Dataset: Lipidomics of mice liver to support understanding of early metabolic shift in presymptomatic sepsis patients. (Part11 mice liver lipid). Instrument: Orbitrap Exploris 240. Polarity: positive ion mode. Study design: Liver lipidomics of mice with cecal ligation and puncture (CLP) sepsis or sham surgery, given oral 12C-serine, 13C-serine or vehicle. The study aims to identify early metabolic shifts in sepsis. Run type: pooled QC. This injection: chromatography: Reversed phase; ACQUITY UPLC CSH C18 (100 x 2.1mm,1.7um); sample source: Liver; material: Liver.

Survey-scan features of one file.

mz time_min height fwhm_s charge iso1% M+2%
656.226 3.28 5.3e6 5 - - -
371.316 3.32 9.4e6 4 1 25 3
478.178 3.43 3.7e7 3 1 44 26
371.101 3.43 3.7e7 4 1 31 18
297.082 3.43 6.2e6 4 - - -
656.226 3.44 1.2e7 3 1 62 31
593.158 3.44 6.0e6 4 1 54 30
431.068 3.44 5.2e6 4 1 40 22
521.118 3.44 5.1e6 3 1 48 31
538.145 3.45 1.2e7 4 1 52 32
566.176 3.56 1.6e7 3 1 52 32
538.144 3.57 1.7e8 3 1 48 33
521.118 3.57 1.2e8 3 1 48 32
299.062 3.57 5.2e6 5 - - -
371.101 3.61 6.8e6 5 1 30 18
478.178 3.61 4.7e6 3 1 41 23
532.391 3.68 5.3e6 3 1 39 7
725.142 3.71 1.5e7 6 - - -
463.131 3.72 9.3e6 5 1 41 -
225.043 3.72 7.1e6 5 - - -
702.213 3.73 3.4e9 5 1 67 52
730.245 3.73 9.6e7 6 1 66 47
445.120 3.73 6.0e7 5 1 43 27
685.187 3.73 3.6e7 5 1 66 55
355.070 3.73 2.6e7 4 1 37 14
315.093 3.73 2.0e7 5 1 25 -
429.089 3.73 1.6e7 5 1 37 27
299.062 3.73 1.4e7 5 - - -
703.149 3.73 1.3e7 5 1 67 -
703.317 3.73 6.3e6 4 - - -
285.010 3.73 5.9e6 4 - - -
729.225 3.73 5.4e6 5 - - -
716.229 3.73 5.2e6 9 - - -
202.078 3.75 6.4e7 5 1 12 -
667.177 3.75 6.2e7 5 1 50 37
371.101 3.75 5.0e7 5 1 37 17
758.275 3.75 3.2e7 6 - - -
223.064 3.75 2.6e7 5 - - -
759.276 3.75 2.5e7 6 1 69 33
744.261 3.75 2.4e7 6 1 53 52
707.169 3.75 1.9e7 6 1 70 47
723.142 3.75 1.7e7 6 1 74 -
297.082 3.75 1.5e7 4 1 24 -
359.028 3.75 1.0e7 5 - - -
360.028 3.75 5.6e6 5 - - -
203.086 3.76 1.5e7 5 - - -
726.140 3.76 5.0e6 6 1 61 -
593.158 3.77 2.7e7 5 1 59 47
628.194 3.78 1.8e7 6 1 52 42
521.118 3.78 5.3e6 4 1 39 35
633.151 3.79 5.7e6 5 - - -
656.226 3.80 7.3e6 4 1 55 -
688.162 3.94 2.2e7 5 1 65 51
732.222 4.02 5.4e6 4 1 67 53
667.176 4.10 3.0e7 4 1 65 48
730.245 4.10 1.1e7 4 1 68 47
595.137 4.10 7.3e6 4 1 56 39
596.223 4.14 4.1e8 5 1 54 37
519.139 4.14 5.0e7 5 1 48 34
624.254 4.15 1.5e7 5 1 55 36
202.078 4.15 7.1e6 4 1 9 -
642.210 4.19 6.3e6 4 1 54 38
730.245 4.26 4.9e6 5 1 69 52
762.180 4.35 8.8e7 7 1 71 58
822.147 4.36 4.7e6 6 1 77 66
783.109 4.38 5.1e6 6 1 76 66
790.211 4.39 1.6e7 7 1 72 59
552.197 4.44 8.8e7 5 1 53 35
371.101 4.44 1.4e7 5 1 33 19
445.120 4.44 6.0e6 5 1 40 25
612.163 4.54 2.6e8 5 1 58 42
595.137 4.54 1.2e7 5 1 58 41
640.195 4.55 6.0e6 5 1 58 40
552.197 4.70 2.7e7 5 1 50 32
804.263 4.72 1.2e8 7 1 75 63
790.247 4.72 5.1e6 7 - - -
445.120 4.73 1.2e7 7 1 40 32
777.112 4.73 6.1e6 7 1 79 -
268.978 4.73 4.8e6 7 - - -
776.232 4.74 3.2e9 6 1 72 60
818.280 4.74 2.2e7 8 1 70 61
797.161 4.74 1.9e7 8 1 67 -
778.155 4.74 1.3e7 6 1 34 -
299.062 4.74 1.2e7 6 - - -
203.086 4.74 1.1e7 6 - - -
359.028 4.74 8.2e6 6 1 28 -
225.043 4.74 6.0e6 5 - - -
389.112 4.74 5.8e6 6 - - -
791.248 4.74 4.8e6 7 1 74 -
519.139 4.74 4.6e6 5 1 45 39
202.078 4.75 5.1e7 6 1 12 -
832.295 4.75 4.6e7 7 1 71 67
371.101 4.75 2.1e7 5 1 30 15
355.070 4.75 1.8e7 5 - - -
781.187 4.75 1.3e7 6 1 80 66
503.107 4.75 6.7e6 5 1 35 -
223.063 4.75 5.2e6 6 - - -
741.195 4.76 4.6e7 6 1 71 56
803.245 4.76 6.0e6 6 - - -
809.261 4.76 5.9e6 8 - - -
776.306 4.77 1.6e7 6 1 68 -
799.160 4.77 1.2e7 8 1 61 -
552.197 4.84 1.6e7 5 1 46 33
762.180 4.90 1.5e8 6 1 71 59
790.211 4.91 1.1e7 5 1 74 61
745.154 4.91 5.9e6 5 1 68 55
836.199 4.95 9.1e6 5 1 73 61
519.139 4.99 5.0e6 5 1 47 31
804.553 5.06 4.8e6 7 1 49 15
780.553 5.24 2.3e7 7 1 51 14
686.182 5.24 1.6e7 5 1 63 45
669.155 5.24 4.7e6 5 1 64 51
818.241 5.26 4.8e6 6 1 76 58
762.180 5.28 1.2e8 5 1 72 59
767.135 5.28 9.4e6 6 1 69 56
804.226 5.28 9.1e6 6 1 71 59
783.109 5.28 8.8e6 6 1 73 63
790.211 5.29 2.7e7 6 1 69 60
804.553 5.34 1.9e7 7 1 53 16
854.569 5.35 8.1e6 6 1 56 19
698.273 5.40 1.4e7 6 1 64 47
202.078 5.40 5.0e6 6 1 10 -
670.242 5.41 4.6e8 5 1 63 46
593.158 5.41 1.3e7 5 1 49 41
912.197 5.41 1.0e7 6 1 76 71
716.229 5.44 4.9e6 6 1 73 60
876.560 5.52 5.1e6 6 1 49 15
762.180 5.53 2.3e7 6 1 72 61
790.211 5.53 1.5e7 5 1 75 60
912.197 5.65 1.3e7 7 1 83 75
612.200 5.65 6.6e6 7 1 52 38
830.569 5.66 5.4e7 7 1 54 16
940.228 5.66 8.8e6 6 1 87 72
780.554 5.70 2.2e7 7 1 49 13
762.507 5.70 5.8e6 6 1 48 13
686.182 5.73 1.5e8 6 1 65 51
742.244 5.73 1.2e7 5 1 68 53
730.538 5.73 1.0e7 7 1 46 12
836.199 5.74 1.2e7 6 1 77 68
804.553 5.75 6.0e6 7 1 49 -
912.197 5.81 2.1e7 7 1 82 76
940.228 5.82 1.1e7 7 - - -
941.229 5.82 1.1e7 7 1 86 48
968.260 5.82 6.7e6 7 1 90 81
626.215 5.85 1.2e8 6 1 60 44
654.247 5.85 7.9e6 6 1 60 43
371.101 5.85 5.7e6 6 1 27 20
790.211 5.94 1.0e7 6 1 72 58
756.554 5.95 7.7e7 12 1 48 13
762.180 5.95 2.6e7 6 1 73 59
806.569 6.06 9.1e7 7 1 50 15
780.554 6.06 3.4e7 7 1 48 14
702.214 6.06 2.0e7 5 1 62 54
685.187 6.06 1.1e7 5 - - -
788.522 6.06 8.4e6 7 1 54 18
686.187 6.06 8.3e6 6 - - -
595.136 6.06 6.9e6 5 1 62 38
687.185 6.06 6.0e6 5 1 46 20
203.086 6.10 5.5e6 8 - - -
738.507 6.10 5.3e6 8 - - -
906.313 6.11 5.1e7 8 1 86 75
202.078 6.11 3.1e7 8 1 8 -
892.298 6.11 2.1e7 9 - - -
894.299 6.11 1.7e7 8 1 48 26
878.282 6.12 8.5e7 10 1 84 70
851.144 6.12 1.5e7 8 - - -
851.359 6.12 1.4e7 7 - - -
359.029 6.12 7.8e6 6 1 36 22
853.141 6.12 6.1e6 8 - - -
268.978 6.12 5.2e6 7 - - -
850.251 6.13 2.6e9 7 1 79 68
815.214 6.13 2.0e7 8 - - -
816.213 6.13 1.8e7 7 1 80 55
871.179 6.13 1.3e7 9 1 85 90
851.166 6.13 1.1e7 7 - - -
299.062 6.13 1.0e7 7 1 20 12
371.101 6.13 6.9e6 6 1 37 -
853.357 6.13 5.4e6 7 - - -
853.165 6.13 5.1e6 6 - - -
857.201 6.13 4.7e6 7 1 60 37
355.070 6.15 1.2e7 7 - - -
285.009 6.15 5.1e6 7 - - -
877.262 6.15 4.6e6 9 - - -
893.300 6.16 1.9e7 9 - - -
852.141 6.16 1.1e7 8 - - -
883.278 6.16 6.7e6 8 - - -
626.216 6.23 2.3e7 6 1 55 40
723.143 6.27 7.8e6 8 1 64 51
730.245 6.28 2.7e7 6 1 72 52
685.187 6.28 2.3e7 6 1 68 51
744.260 6.28 6.8e6 8 1 70 47
702.213 6.29 9.3e7 7 1 66 50
595.137 6.29 2.0e7 6 1 52 39
782.569 6.31 2.0e8 7 1 51 14
804.551 6.31 5.8e6 7 1 54 -
836.199 6.32 1.6e7 7 1 80 69
912.197 6.32 4.9e6 7 1 79 74
768.554 6.32 4.8e6 7 1 52 15
864.228 6.35 5.4e6 7 1 76 64
626.216 6.45 1.4e7 9 1 57 37
